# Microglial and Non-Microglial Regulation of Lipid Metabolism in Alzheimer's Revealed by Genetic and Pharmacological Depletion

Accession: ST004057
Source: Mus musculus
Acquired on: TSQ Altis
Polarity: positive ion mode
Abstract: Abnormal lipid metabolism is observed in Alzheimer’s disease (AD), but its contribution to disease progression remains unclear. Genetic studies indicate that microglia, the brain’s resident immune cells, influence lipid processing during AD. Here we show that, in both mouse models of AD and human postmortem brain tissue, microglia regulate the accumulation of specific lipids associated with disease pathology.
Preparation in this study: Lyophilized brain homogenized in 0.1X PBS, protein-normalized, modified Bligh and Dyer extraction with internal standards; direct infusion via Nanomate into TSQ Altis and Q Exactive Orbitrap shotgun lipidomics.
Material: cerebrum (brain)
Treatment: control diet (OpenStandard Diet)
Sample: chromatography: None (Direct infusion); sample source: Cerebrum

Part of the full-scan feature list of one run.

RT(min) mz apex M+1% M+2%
0.63 866.7 5.9e5 - -
0.63 619.9 3.3e5 - -
0.63 546.4 3.0e5 - -
0.63 719.8 2.4e5 - -
0.63 641.7 1.6e5 - -
0.65 507.2 6.6e5 - -
0.65 691.1 4.9e5 - -
0.65 628.3 4.6e5 53 -
0.65 873.4 2.4e5 - -
0.65 919.5 2.3e5 73 -
0.65 898.3 2.2e5 - -
0.65 970.7 1.9e5 - -
0.65 923.6 1.7e5 - -
0.65 891.1 1.6e5 - -
0.65 603.7 1.6e5 - -
0.67 824.6 8.5e5 - -
0.67 698.4 4.0e5 - -
0.67 625.7 2.9e5 - -
0.68 513.1 5.8e5 - -
0.68 916.5 4.1e5 - -
0.68 686.6 1.9e5 - -
0.68 917.2 1.8e5 - -
0.68 515.4 1.7e5 - -
0.68 646.7 1.6e5 - -
0.70 688.4 6.9e5 - -
0.70 560.2 4.0e5 - -
0.70 561.3 3.7e5 - -
0.70 720.4 1.9e5 - -
0.70 630.9 1.6e5 - -
0.70 578.9 1.6e5 - -
0.70 868.1 1.6e5 - -
0.72 828.5 7.0e5 - -
0.72 654.4 6.2e5 - -
0.72 983.0 2.6e5 61 -
0.72 597.8 1.9e5 - -
0.73 950.6 2.3e5 - -
0.73 831.7 2.2e5 - -
0.73 951.9 1.8e5 - -
0.73 554.8 1.7e5 - -
0.73 990.3 1.6e5 - -
0.75 619.5 3.5e5 - -
0.75 751.2 2.9e5 - -
0.75 573.0 2.5e5 - -
0.75 721.1 1.8e5 - -
0.75 617.9 1.8e5 - -
0.75 892.2 1.7e5 - -
0.75 870.7 1.7e5 - -
0.77 748.0 3.6e5 - -
0.77 880.6 3.5e5 57 -
0.77 711.3 3.3e5 - -
0.77 895.4 2.0e5 - -
0.77 995.1 1.9e5 - -
0.77 875.8 1.8e5 - -
0.77 677.0 1.8e5 - -
0.77 932.8 1.6e5 - -
0.78 745.5 5.3e5 - -
0.78 536.3 3.5e5 - -
0.78 914.0 2.4e5 - -
0.78 953.3 2.2e5 96 -
0.78 719.0 1.7e5 - -
0.78 928.9 1.7e5 - -
0.78 922.7 1.7e5 - -
0.78 991.7 1.6e5 81 -
0.80 684.4 3.5e5 48 -
0.80 902.7 2.4e5 - -
0.80 901.5 2.3e5 - -
0.80 959.4 2.2e5 - -
0.80 574.9 1.9e5 - -
0.80 704.0 1.8e5 - -
0.80 938.8 1.7e5 84 -
0.82 856.4 3.6e5 - -
0.82 908.1 1.6e5 - -
0.83 728.1 2.3e5 - -
0.83 716.0 1.9e5 - -
0.83 733.7 1.9e5 - -
0.83 974.7 1.9e5 - -
0.85 713.5 3.6e5 - -
0.85 750.8 3.1e5 - -
0.85 530.7 2.7e5 - -
0.85 905.7 2.3e5 - -
0.85 941.9 1.9e5 - -
0.85 952.5 1.8e5 - -
0.85 851.9 1.8e5 - -
0.85 904.0 1.8e5 71 -
0.85 653.0 1.8e5 - -
0.85 907.7 1.7e5 - -
0.87 882.7 1.8e5 - -
0.87 647.1 1.6e5 - -
0.89 899.8 3.0e5 - -
0.89 939.5 1.7e5 87 -
0.89 602.5 1.6e5 - -
0.90 598.9 2.4e5 - -
0.90 727.1 2.3e5 - -
0.90 601.7 1.9e5 - -
0.90 958.1 1.8e5 - -
0.90 995.5 1.8e5 - -
0.90 918.6 1.8e5 - -
0.90 936.6 1.8e5 - -
0.90 927.9 1.7e5 - -
0.90 929.0 1.7e5 - -
0.90 973.0 1.7e5 - -
0.90 641.3 1.7e5 - -
0.90 537.3 1.6e5 - -
0.90 952.8 1.6e5 - -
0.90 956.0 1.6e5 - -
0.90 967.6 1.6e5 - -
0.90 925.6 1.6e5 - -
0.92 827.9 2.1e5 - -
0.92 628.3 1.9e5 - -
0.92 621.1 1.9e5 - -
0.92 596.9 1.8e5 - -
0.92 872.0 1.7e5 - -
0.92 924.0 1.7e5 - -
0.92 650.9 1.7e5 - -
0.92 604.1 1.6e5 - -
0.92 931.8 1.6e5 - -
0.92 887.2 1.6e5 - -
0.92 997.2 1.6e5 - -
0.92 993.3 1.6e5 - -
0.94 929.6 2.4e5 - -
0.94 971.2 1.8e5 - -
0.94 667.8 1.8e5 - -
0.94 975.3 1.8e5 - -
0.94 874.9 1.8e5 - -
0.94 594.9 1.6e5 - -
0.95 748.8 4.3e5 - -
0.95 717.6 2.5e5 - -
0.95 718.5 2.1e5 - -
0.95 980.3 1.9e5 85 -
0.95 641.7 1.7e5 - -
0.95 589.5 1.6e5 - -
0.97 724.9 5.5e5 - -
0.97 824.0 3.0e5 - -
0.97 745.2 2.6e5 - -
0.97 941.4 2.4e5 76 -
0.97 574.0 2.2e5 - -
0.97 719.1 2.1e5 - -
0.97 858.0 2.1e5 - -
0.97 553.3 2.0e5 - -
0.97 677.8 1.9e5 - -
0.97 633.5 1.8e5 - -
0.97 658.1 1.7e5 - -
0.97 954.0 1.7e5 - -
0.97 994.6 1.7e5 - -
0.97 985.4 1.6e5 - -
0.99 852.8 2.7e5 - -
0.99 893.5 2.5e5 87 -
0.99 886.5 2.2e5 - -
0.99 918.2 2.1e5 64 -
0.99 720.0 2.0e5 - -
0.99 720.8 2.0e5 - -
0.99 906.4 2.0e5 - -
0.99 940.3 2.0e5 - -
0.99 948.0 1.9e5 - -
0.99 878.9 1.9e5 - -
0.99 861.0 1.6e5 - -
0.99 860.4 1.6e5 - -
0.99 600.9 1.6e5 - -
1.00 895.5 2.7e5 - -
1.00 895.0 2.4e5 - -
1.00 927.4 2.0e5 - -
1.00 965.7 1.7e5 - -
1.00 631.9 1.6e5 - -
1.00 968.0 1.6e5 - -
1.00 908.6 1.6e5 - -
5.02 750.8 2.8e5 - -
5.02 667.5 1.9e5 - -
5.02 703.5 1.8e5 - -
5.02 717.1 1.8e5 - -
5.02 981.4 1.6e5 - -
5.04 894.6 1.8e5 - -
5.04 998.1 1.7e5 - -
5.04 662.9 1.7e5 - -
5.04 635.6 1.6e5 - -
5.05 826.6 2.9e5 - -
5.05 828.9 2.6e5 - -
5.05 615.4 2.1e5 - -
5.05 960.9 1.8e5 88 -
5.05 984.6 1.7e5 - -
5.06 688.9 1.9e5 - -
5.06 982.1 1.9e5 - -
5.06 990.7 1.7e5 - -
5.08 902.6 2.3e5 - -
5.08 891.1 2.0e5 - -
5.08 691.2 1.9e5 - -
5.08 634.5 1.6e5 - -
5.09 750.1 4.1e5 - -
5.09 730.2 3.8e5 - -
5.09 706.6 2.2e5 - -
5.09 863.6 2.1e5 - -
5.09 987.3 2.0e5 - -
5.09 980.7 1.7e5 - -
5.09 609.2 1.7e5 - -
5.10 778.8 5.8e5 - -
5.10 707.6 2.4e5 - -
5.10 852.0 1.9e5 - -
5.10 829.9 1.8e5 - -
5.10 907.0 1.7e5 - -
5.10 664.5 1.7e5 - -
5.10 933.1 1.6e5 - -
5.10 938.6 1.6e5 - -
5.12 879.5 1.9e5 - -
5.12 955.4 1.6e5 - -
5.13 910.5 1.8e5 - -
5.14 961.5 1.8e5 - -
5.14 964.3 1.8e5 - -
5.14 973.3 1.7e5 - -
5.14 703.2 1.6e5 - -
5.16 639.7 1.6e5 - -
5.17 745.5 2.7e5 - -
5.17 878.3 2.3e5 - -
5.17 902.0 1.9e5 - -
5.17 935.5 1.9e5 - -
5.17 676.0 1.8e5 - -
5.17 612.3 1.6e5 - -
5.18 872.4 2.5e5 - -
5.18 687.5 2.3e5 - -
5.18 880.6 2.1e5 - -
5.18 891.7 2.1e5 - -
5.18 975.7 1.9e5 - -
5.18 703.9 1.6e5 - -
5.18 990.2 1.6e5 - -
5.20 672.4 1.9e5 - -
5.20 650.6 1.6e5 - -
5.21 670.6 2.3e5 - -
5.21 900.3 2.2e5 - -
5.21 887.9 2.0e5 - -
5.22 727.1 2.0e5 - -
5.22 641.7 1.6e5 - -
5.24 903.4 2.2e5 - -
5.24 863.1 2.0e5 - -
5.24 883.2 2.0e5 - -
5.24 974.4 1.9e5 - -
5.24 948.9 1.8e5 81 -
5.24 907.6 1.7e5 - -
5.25 710.8 5.6e5 35 -
5.25 719.5 2.1e5 - -
5.25 623.0 2.0e5 - -
5.25 688.4 2.0e5 - -
5.25 934.5 2.0e5 - -
5.25 878.0 1.8e5 - -
5.25 890.9 1.8e5 - -
5.25 969.2 1.6e5 - -
5.26 690.2 2.1e5 - -
5.26 938.5 2.0e5 - -
5.26 941.4 1.8e5 81 -
5.26 932.6 1.6e5 - -
5.26 616.9 1.6e5 - -
5.26 908.9 1.6e5 - -
5.26 956.3 1.6e5 91 -
5.28 930.0 2.1e5 - -
5.28 706.2 1.7e5 - -
5.28 951.9 1.7e5 - -
5.28 668.4 1.7e5 - -
5.28 878.7 1.7e5 - -
5.28 963.1 1.6e5 - -
5.29 827.5 2.7e5 - -
5.29 994.4 2.1e5 77 -
5.29 912.0 1.8e5 - -
5.29 958.6 1.7e5 - -
5.29 955.8 1.7e5 - -
5.29 973.8 1.6e5 - -
5.29 979.7 1.6e5 - -
5.29 926.1 1.6e5 - -
5.30 845.6 2.8e5 - -
5.30 653.1 2.8e5 - -
5.30 707.1 2.7e5 - -
5.30 718.6 2.3e5 - -
5.30 924.3 1.9e5 - -
5.30 645.0 1.8e5 - -
5.30 637.0 1.7e5 - -
5.30 624.2 1.6e5 - -
5.32 727.6 2.5e5 - -
5.32 717.4 2.5e5 - -
5.32 870.5 2.2e5 - -
5.32 730.0 2.1e5 - -
5.32 868.6 2.1e5 - -
5.32 976.3 1.8e5 - -
5.32 926.6 1.7e5 - -
5.32 646.2 1.6e5 - -
5.33 873.8 1.9e5 - -
5.33 952.4 1.8e5 - -
5.33 898.1 1.8e5 - -
5.33 876.4 1.7e5 - -
5.33 968.8 1.6e5 - -
5.34 667.4 2.5e5 - -
5.34 867.9 2.4e5 - -
5.34 943.7 2.2e5 - -
5.34 921.3 1.9e5 - -
5.34 657.6 1.8e5 - -
5.34 972.1 1.7e5 90 -
5.34 939.5 1.6e5 - -
5.34 713.9 1.6e5 - -
5.36 749.6 5.4e5 - -
5.36 845.0 2.5e5 - -
5.36 629.5 2.4e5 - -
5.36 728.5 2.3e5 - -
5.36 702.6 1.9e5 - -
5.36 961.8 1.9e5 - -
5.36 968.3 1.6e5 - -
5.36 996.8 1.6e5 - -
5.37 899.8 2.8e5 82 -
5.37 954.4 1.8e5 - -
5.37 615.5 1.7e5 - -
5.37 905.3 1.6e5 - -
5.38 691.1 1.9e5 - -
5.38 637.5 1.7e5 - -
5.40 826.1 3.1e5 - -
5.40 847.3 2.8e5 - -
5.40 884.3 2.5e5 - -
5.40 711.9 2.2e5 - -
5.40 729.4 2.2e5 - -
5.40 859.4 1.9e5 - -
5.40 916.9 1.8e5 - -
5.40 947.3 1.7e5 - -
5.40 931.6 1.6e5 - -
5.41 618.9 1.7e5 - -
5.41 959.6 1.7e5 - -
5.41 976.6 1.7e5 - -
5.41 933.2 1.6e5 - -
5.42 913.8 3.8e5 - -
5.42 631.5 2.8e5 - -
5.42 677.2 1.9e5 - -
5.42 687.1 1.9e5 - -
5.42 966.6 1.7e5 - -
5.42 911.2 1.6e5 - -
5.44 718.1 2.3e5 - -
5.44 930.7 2.0e5 - -
5.44 883.9 2.0e5 - -
5.44 601.2 1.9e5 - -
5.44 874.3 1.9e5 - -
5.44 623.0 1.7e5 - -
5.44 953.2 1.7e5 - -
5.44 662.8 1.6e5 - -
5.45 827.9 2.4e5 - -
5.45 689.2 1.9e5 - -
5.45 716.2 1.9e5 - -
5.45 996.5 1.9e5 - -
5.45 881.8 1.8e5 - -
5.45 727.0 1.8e5 - -
5.45 971.6 1.7e5 - -
5.45 983.4 1.7e5 - -
5.46 745.3 2.6e5 - -
5.46 888.4 1.9e5 - -
5.46 931.4 1.8e5 - -
5.46 866.9 1.8e5 - -
5.46 895.2 1.7e5 - -
5.46 902.3 1.6e5 - -
5.48 844.3 2.3e5 - -
5.48 910.0 1.7e5 - -
5.48 978.7 1.7e5 - -
5.49 710.2 4.1e5 - -
5.50 730.8 4.2e5 - -
5.50 917.4 1.9e5 - -
5.50 898.2 1.8e5 - -
5.50 672.6 1.7e5 - -
5.52 704.2 2.1e5 - -
5.52 869.3 2.0e5 - -
5.52 864.0 1.9e5 - -
5.53 712.0 2.6e5 - -
5.53 896.0 2.4e5 - -
5.53 878.7 2.1e5 - -
5.53 943.0 2.0e5 - -
5.53 962.3 1.8e5 - -
5.53 990.8 1.7e5 84 -
5.53 875.7 1.7e5 - -
5.53 889.4 1.6e5 - -
5.54 984.3 1.8e5 83 -
5.54 956.7 1.8e5 - -
5.54 941.4 1.7e5 - -
5.54 627.4 1.6e5 - -
5.54 988.8 1.6e5 - -
5.56 746.7 7.5e5 - -
5.56 912.9 1.9e5 - -
5.56 892.9 1.9e5 - -
5.56 920.0 1.8e5 - -
5.57 624.4 2.2e5 - -
5.57 907.0 2.0e5 - -
5.57 870.2 1.9e5 - -
5.57 688.4 1.8e5 - -
5.57 951.6 1.7e5 - -
5.57 968.3 1.7e5 - -
5.57 934.6 1.7e5 - -
5.57 638.5 1.7e5 - -
5.58 888.8 2.1e5 - -
5.58 880.1 1.9e5 - -
5.58 965.2 1.6e5 - -
5.60 730.2 2.3e5 - -
5.60 873.5 1.9e5 - -
5.60 980.4 1.8e5 - -
5.60 916.6 1.7e5 - -
5.60 863.0 1.7e5 - -
5.61 892.5 2.1e5 - -
5.61 950.8 1.9e5 - -
5.61 883.6 1.9e5 - -
5.61 874.6 1.9e5 - -
5.61 894.9 1.8e5 - -
5.61 873.8 1.8e5 - -
5.61 925.0 1.7e5 - -
5.61 942.6 1.6e5 - -
